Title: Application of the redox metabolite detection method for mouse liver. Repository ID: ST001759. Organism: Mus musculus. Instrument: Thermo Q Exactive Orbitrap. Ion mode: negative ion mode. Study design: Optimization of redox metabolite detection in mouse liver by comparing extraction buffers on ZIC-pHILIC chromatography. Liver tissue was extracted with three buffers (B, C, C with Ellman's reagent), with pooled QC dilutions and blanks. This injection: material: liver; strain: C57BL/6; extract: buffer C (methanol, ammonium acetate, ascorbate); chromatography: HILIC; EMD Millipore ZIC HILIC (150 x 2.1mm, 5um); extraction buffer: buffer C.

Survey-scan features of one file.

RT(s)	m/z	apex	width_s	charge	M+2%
598	175.017	4.4e4	7	-	-
598	386.983	4.1e4	14	-	-
598	210.987	3.9e4	17	-	-
598	334.126	3.5e4	10	-	-
598	412.079	3.4e4	9	-	-
598	411.060	3.3e4	4	-	-
598	223.134	3.1e4	9	-	-
598	426.070	3.0e4	18	-	-
598	154.948	2.9e4	14	-	-
598	370.023	2.9e4	11	-	-
598	380.052	2.8e4	7	-	-
598	405.046	2.8e4	10	-	-
598	383.064	2.8e4	4	-	-
598	350.010	2.3e4	6	-	-
598	261.002	2.1e4	6	-	-
598	236.979	2.0e4	6	-	-
599	390.037	1.6e5	23	-	-
599	413.075	5.6e4	21	-	-
599	389.030	4.2e4	9	-	-
599	447.991	3.3e4	11	-	-
599	424.042	2.8e4	7	-	-
599	392.052	2.6e4	16	-	-
599	211.001	1.9e5	18	-	-
599	598.037	1.4e5	9	1	-
599	407.028	1.2e5	13	1	-
599	290.968	1.1e5	14	-	-
599	426.057	9.2e4	16	-	-
599	620.022	7.6e4	11	1	-
599	421.039	6.6e4	13	-	-
599	231.016	3.9e4	14	-	-
599	406.032	3.7e4	19	-	-
599	595.022	3.6e4	10	-	-
599	301.053	3.3e4	4	-	-
599	187.061	3.2e4	45	-	-
599	689.042	3.0e4	8	-	-
599	199.134	2.9e4	29	-	-
599	133.066	2.8e4	10	-	-
599	270.932	2.7e4	7	-	-
599	97.030	2.6e4	16	-	-
599	259.022	2.6e4	12	-	-
599	319.044	2.5e4	9	-	-
599	483.183	2.5e4	6	-	-
599	346.046	2.1e4	10	-	-
601	393.037	2.1e4	19	-	-
602	230.015	1.3e5	12	-	-
602	347.060	9.4e4	14	1	-
602	224.083	5.5e4	13	-	-
602	220.147	4.6e4	19	-	-
602	199.098	3.6e4	181	-	-
602	341.026	2.9e4	10	-	-
602	74.994	2.1e4	9	-	-
602	309.174	2.1e4	16	-	-
602	429.059	2.1e4	14	-	-
602	445.052	2.0e4	7	-	-
603	273.038	1.0e5	15	-	-
603	448.005	8.9e4	16	-	-
603	553.048	6.0e4	9	-	-
603	341.005	4.4e4	9	-	-
603	439.050	2.3e4	9	-	-
604	111.020	1.0e5	13	-	-
604	392.037	9.1e4	23	-	-
604	466.002	9.0e4	12	1	-
604	337.056	6.0e4	13	-	-
604	750.064	5.6e4	13	-	-
604	385.016	5.5e4	12	-	-
604	103.040	5.2e4	65	-	-
604	149.034	4.7e4	23	-	-
604	800.075	4.6e4	13	-	-
604	127.999	4.0e4	37	-	-
604	448.995	2.4e4	9	-	-
604	555.011	2.0e4	7	-	-
605	341.109	2.4e4	29	-	-
606	533.066	1.5e5	11	-	-
606	365.054	7.6e4	21	-	-
606	517.024	6.1e4	10	-	-
606	159.066	2.9e4	57	-	-
606	217.016	2.6e4	21	-	-
606	298.070	2.1e4	11	-	-
607	494.047	3.7e4	14	-	-
608	647.067	1.4e5	10	1	-
608	247.049	5.5e4	14	-	-
608	499.061	4.5e4	12	1	-
608	210.029	4.4e4	11	-	-
608	323.049	3.9e4	12	-	-
608	425.004	3.6e4	16	-	-
608	313.045	3.4e4	11	-	-
608	366.993	3.2e4	14	-	-
608	563.069	3.1e4	12	-	-
608	323.045	2.7e4	12	-	-
608	377.034	2.6e4	7	-	-
608	274.105	2.4e4	11	-	-
608	201.017	2.3e4	13	-	-
608	141.019	2.2e4	31	-	-
608	145.087	2.1e4	20	-	-
609	345.011	1.7e5	14	-	-
609	419.069	1.5e5	14	1	-
609	557.082	5.7e4	16	-	-
609	493.027	5.6e4	10	-	-
609	534.069	3.5e4	10	-	-
610	185.057	1.9e5	13	-	-
610	628.059	1.8e5	14	1	8
610	168.991	1.7e5	15	-	-
610	357.104	1.4e5	17	1	-
610	111.020	9.7e4	9	-	-
610	379.029	6.9e4	14	-	-
610	230.022	6.5e4	13	-	-
610	130.999	6.2e4	35	-	-
610	335.043	4.3e4	7	-	-
610	116.035	3.4e4	79	-	-
610	362.042	3.3e4	7	-	-
610	531.050	3.2e4	11	-	-
610	443.014	2.9e4	9	-	-
610	211.134	2.9e4	11	-	-
610	644.025	2.5e4	13	-	-
610	125.900	2.4e4	33	-	-
610	448.044	2.4e4	9	-	-
610	269.212	2.4e4	7	-	-
610	146.018	2.3e4	20	-	-
610	102.028	2.3e4	24	-	-
610	293.997	2.2e4	7	-	-
610	149.061	2.2e4	26	-	-
610	142.999	2.1e4	15	-	-
610	416.027	2.0e4	12	-	-
612	537.037	3.1e4	11	-	-
613	207.015	1.7e5	35	-	-
613	83.014	1.4e5	45	-	-
613	402.061	5.5e4	15	1	-
613	74.991	5.1e4	265	-	-
613	213.002	5.0e4	26	-	-
613	112.012	4.3e4	22	-	-
613	155.071	3.9e4	72	-	-
613	509.082	3.4e4	10	-	-
613	372.971	2.8e4	11	-	-
613	225.049	2.5e4	11	-	-
613	208.046	2.5e4	18	-	-
613	378.987	2.2e4	11	-	-
614	679.131	2.1e4	13	-	-
615	174.052	5.6e4	13	-	-
615	613.143	4.5e4	13	-	-
615	650.041	3.8e4	11	-	-
615	201.113	3.2e4	35	-	-
615	253.050	2.6e4	13	-	-
615	533.136	2.6e4	11	-	-
615	441.050	2.4e4	9	-	-
615	212.075	2.3e4	13	-	-
615	184.977	2.1e4	13	-	-
616	258.038	1.1e5	11	-	-
616	390.982	3.9e4	22	-	-
616	281.028	3.3e4	15	-	-
616	313.004	2.5e4	25	-	-
617	163.025	1.9e5	35	-	-
617	152.981	1.8e5	24	-	-
617	405.029	6.0e4	14	-	-
617	423.040	5.3e4	13	-	-
617	343.029	5.3e4	11	-	-
617	294.994	5.0e4	24	-	-
617	351.099	4.2e4	9	-	-
617	337.042	2.9e4	12	-	-
617	211.035	2.3e4	18	-	-
617	305.052	2.3e4	18	-	-
617	280.207	2.1e4	9	-	-
617	361.039	2.1e4	13	-	-
619	192.973	5.5e4	20	-	-
619	252.994	3.4e4	14	-	-
619	229.083	2.5e4	12	-	-
619	93.001	2.4e4	24	-	-
621	379.069	1.8e5	8	1	-
621	374.042	1.6e5	8	-	-
621	371.084	1.6e5	8	1	-
621	145.062	1.4e5	11	-	-
621	175.017	1.4e5	11	-	-
621	332.063	1.1e5	8	-	-
621	146.046	1.1e5	11	-	-
621	300.040	7.6e4	8	-	-
621	349.058	6.4e4	8	-	-
621	349.043	6.0e4	11	-	-
621	611.148	6.0e4	13	1	-
621	662.104	4.7e4	4	-	-
621	260.089	4.5e4	19	-	-
621	228.997	3.9e4	18	-	-
621	308.073	3.8e4	6	-	-
621	339.057	3.7e4	11	-	-
621	305.069	3.6e4	6	-	-
621	188.940	3.5e4	15	-	-
621	382.551	3.4e4	17	-	-
621	250.093	3.3e4	9	-	-
621	278.999	3.2e4	14	-	-
621	142.051	3.0e4	15	-	-
621	239.034	3.0e4	14	-	-
621	152.535	2.8e4	9	-	-
621	441.181	2.8e4	9	-	-
621	96.009	2.7e4	79	-	-
621	465.140	2.7e4	8	-	-
621	339.076	2.6e4	8	-	-
621	336.094	2.6e4	6	-	-
621	295.885	2.4e4	13	-	-
621	172.025	2.3e4	22	-	-
621	72.993	2.2e4	9	-	-
621	348.061	2.1e4	11	-	-
621	227.129	2.0e4	9	-	-
